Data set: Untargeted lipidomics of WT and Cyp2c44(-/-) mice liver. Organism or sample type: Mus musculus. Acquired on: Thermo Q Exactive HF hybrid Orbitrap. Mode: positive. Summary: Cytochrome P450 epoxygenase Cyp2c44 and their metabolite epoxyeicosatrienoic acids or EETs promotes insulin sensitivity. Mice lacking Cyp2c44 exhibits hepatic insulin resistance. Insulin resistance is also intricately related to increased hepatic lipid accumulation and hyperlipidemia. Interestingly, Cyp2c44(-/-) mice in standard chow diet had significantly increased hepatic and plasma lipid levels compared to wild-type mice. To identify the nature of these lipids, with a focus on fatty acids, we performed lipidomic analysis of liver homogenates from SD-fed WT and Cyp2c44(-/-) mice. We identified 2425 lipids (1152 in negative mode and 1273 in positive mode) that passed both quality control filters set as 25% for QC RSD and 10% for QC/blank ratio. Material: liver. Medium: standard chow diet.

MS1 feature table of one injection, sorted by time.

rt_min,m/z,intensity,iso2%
7.96,526.5177,2.5e6,-
7.96,841.5809,2.3e6,-
7.96,618.4746,2.0e6,-
7.96,681.4277,1.6e6,-
7.96,300.9883,1.5e6,-
7.96,666.5300,1.4e6,-
7.96,510.4150,1.3e6,-
7.96,600.4628,1.2e6,-
7.96,509.4914,9.8e5,-
7.97,1558.0799,2.7e6,-
7.97,698.4544,2.5e6,-
7.97,470.3653,1.6e6,-
7.97,920.5864,1.3e6,-
7.99,429.3720,8.4e6,-
7.99,772.5508,5.6e6,-
7.99,201.1343,5.2e6,-
7.99,1560.0932,4.8e6,-
7.99,622.5038,4.2e6,-
7.99,201.1404,4.0e6,-
7.99,782.4961,3.6e6,-
7.99,573.4510,3.5e6,-
7.99,1582.0791,3.0e6,-
7.99,201.3851,2.6e6,-
7.99,798.8956,2.0e6,-
7.99,201.3911,2.0e6,-
7.99,805.6283,2.0e6,-
7.99,826.5337,1.9e6,-
7.99,804.9771,1.9e6,-
7.99,524.4066,1.2e6,-
7.99,885.5486,1.1e6,-
7.99,788.6069,1.1e6,-
7.99,774.5096,1.0e6,-
8.00,924.7291,8.8e6,21
8.00,776.5812,6.5e6,-
8.00,571.4353,4.2e6,-
8.00,652.5512,3.9e6,-
8.00,626.5359,3.3e6,-
8.00,846.5999,2.7e6,-
8.00,617.5148,2.1e6,-
8.00,591.4980,1.9e6,-
8.02,766.5395,1.0e7,-
8.02,836.5750,2.0e6,-
8.02,599.5020,1.8e6,-
8.02,431.3508,1.4e6,-
8.02,712.4917,1.1e6,-
8.04,207.6383,8.4e6,-
8.04,207.6447,6.6e6,-
8.04,844.5483,6.3e6,22
8.04,207.8890,4.4e6,-
8.04,207.8954,3.4e6,-
8.04,724.4697,2.8e6,-
8.04,852.5530,2.6e6,-
8.04,717.5576,1.4e6,-
8.04,831.6930,1.3e6,-
8.04,718.5566,1.1e6,-
8.05,694.4601,8.7e6,-
8.05,838.5385,3.2e6,-
8.05,534.3697,2.4e6,-
8.05,517.3431,2.4e6,-
8.05,838.5948,2.0e6,-
8.05,633.5091,1.4e6,-
8.05,677.4310,1.3e6,-
8.05,748.5471,1.2e6,-
8.07,938.7452,6.1e6,23
8.07,1592.0663,5.9e6,-
8.07,736.4912,4.9e6,-
8.07,623.5046,3.8e6,-
8.07,924.2690,2.5e6,-
8.07,880.5848,2.4e6,-
8.07,883.5339,2.3e6,-
8.07,478.3879,2.2e6,-
8.07,841.5938,1.3e6,-
8.09,768.5548,1.1e7,12
8.09,1525.0050,6.4e6,-
8.09,926.5763,4.1e6,-
8.09,1566.0493,2.8e6,-
8.09,624.5929,2.0e6,-
8.09,743.5411,1.4e6,-
8.09,594.5819,1.1e6,-
8.10,1560.0964,6.7e6,-
8.10,1542.0496,6.4e6,-
8.10,1584.0968,5.0e6,-
8.10,590.4794,3.0e6,-
8.10,816.5514,2.0e6,-
8.10,300.9872,1.9e6,-
8.10,678.5105,1.6e6,-
8.10,526.4452,1.3e6,-
8.10,721.4608,1.1e6,-
8.12,774.5663,9.9e6,-
8.12,574.4826,4.6e6,-
8.12,650.5360,4.1e6,-
8.12,823.5615,3.2e6,-
8.12,539.4447,3.0e6,-
8.12,624.5179,2.8e6,-
8.12,283.2053,2.5e6,-
8.12,592.4929,2.5e6,-
8.12,803.6007,1.7e6,-
8.13,1568.0624,3.5e6,-
8.13,571.4349,2.9e6,-
8.13,742.5382,2.8e6,-
8.13,1550.0159,1.6e6,-
8.13,842.5901,1.4e6,-
8.13,1597.0156,1.1e6,-
8.13,634.5102,1.0e6,-
8.13,821.5490,1.0e6,-
8.14,839.5543,7.5e6,-
8.14,1594.0800,6.7e6,-
8.14,201.6381,6.0e6,-
8.14,790.5747,4.7e6,-
8.14,201.6442,4.5e6,-
8.14,462.1456,3.5e6,21
8.14,201.8889,3.1e6,-
8.14,201.8950,2.3e6,-
8.14,865.5741,1.9e6,-
8.14,1598.1192,1.9e6,-
8.14,828.5550,1.2e6,-
8.14,752.5243,1.0e6,-
8.16,826.5949,8.6e6,-
8.16,852.6103,6.1e6,-
8.16,1544.0623,4.4e6,-
8.16,1486.0812,3.3e6,-
8.16,882.5995,3.0e6,-
8.16,1548.0921,2.1e6,-
8.18,429.3716,4.9e6,-
8.18,1510.0794,3.9e6,-
8.18,764.5592,2.1e6,-
8.18,780.1451,1.8e6,-
8.18,848.5806,1.2e6,-
8.19,599.5028,9.0e6,13
8.19,859.5350,6.7e6,18
8.19,844.5859,1.7e6,-
8.19,814.5701,1.3e6,-
8.21,523.4494,8.5e6,-
8.21,475.3770,7.0e6,8
8.21,625.5203,3.3e6,-
8.21,1518.0479,3.1e6,-
8.21,885.5521,2.5e6,-
8.21,315.1952,1.6e6,-
8.21,267.2104,1.5e6,-
8.21,1494.0507,1.4e6,49
8.21,705.5529,1.1e6,-
8.23,858.6001,5.8e6,-
8.23,814.5384,4.2e6,-
8.23,816.5922,4.1e6,-
8.23,602.4778,1.3e6,-
8.25,1550.1117,4.7e6,-
8.25,810.5271,4.0e6,-
8.25,333.2056,2.7e6,-
8.25,1524.0946,1.4e6,-
8.26,784.5175,9.0e6,-
8.26,822.5999,8.9e6,-
8.26,704.5247,7.8e6,-
8.26,606.4719,6.6e6,-
8.26,750.5090,6.2e6,-
8.26,700.2360,3.9e6,-
8.26,718.5396,3.8e6,-
8.26,776.5224,3.3e6,-
8.26,1574.1104,2.8e6,-
8.26,766.5329,2.6e6,-
8.26,821.5868,2.5e6,-
8.26,652.5500,1.5e6,-
8.28,800.8890,4.1e6,-
8.28,208.1421,2.0e6,-
8.28,812.2622,1.9e6,-
8.28,208.1485,1.4e6,-
8.28,208.3930,1.1e6,-
8.29,812.3133,3.7e6,-
8.29,806.4565,3.4e6,-
8.29,852.5590,1.6e6,-
8.29,806.4071,1.4e6,-
8.31,806.4291,3.0e6,-
8.31,806.9901,2.8e6,-
8.33,201.8891,6.1e6,-
8.33,800.9348,4.2e6,-
8.33,807.7395,1.1e6,-
8.34,201.6445,8.3e6,-
8.34,1544.0644,6.4e6,-
8.34,1550.1113,6.2e6,43
8.34,1570.0815,5.1e6,-
8.34,201.8952,4.2e6,-
8.34,1576.1268,3.9e6,-
8.34,772.5315,1.1e6,-
8.36,557.4558,8.3e6,-
8.36,630.5098,8.1e6,-
8.36,714.5068,4.6e6,-
8.36,878.5764,4.3e6,-
8.36,780.5536,4.3e6,-
8.36,902.5762,3.9e6,-
8.36,1520.0697,2.9e6,-
8.36,300.9907,2.8e6,-
8.36,489.3924,2.0e6,-
8.36,539.4442,1.8e6,-
8.36,538.5546,1.7e6,-
8.36,269.2260,1.0e6,-
8.37,1588.1274,1.0e7,-
8.37,719.5715,7.5e6,-
8.37,202.1416,4.4e6,-
8.37,808.4947,4.1e6,-
8.37,766.5755,4.1e6,-
8.37,808.5138,4.0e6,-
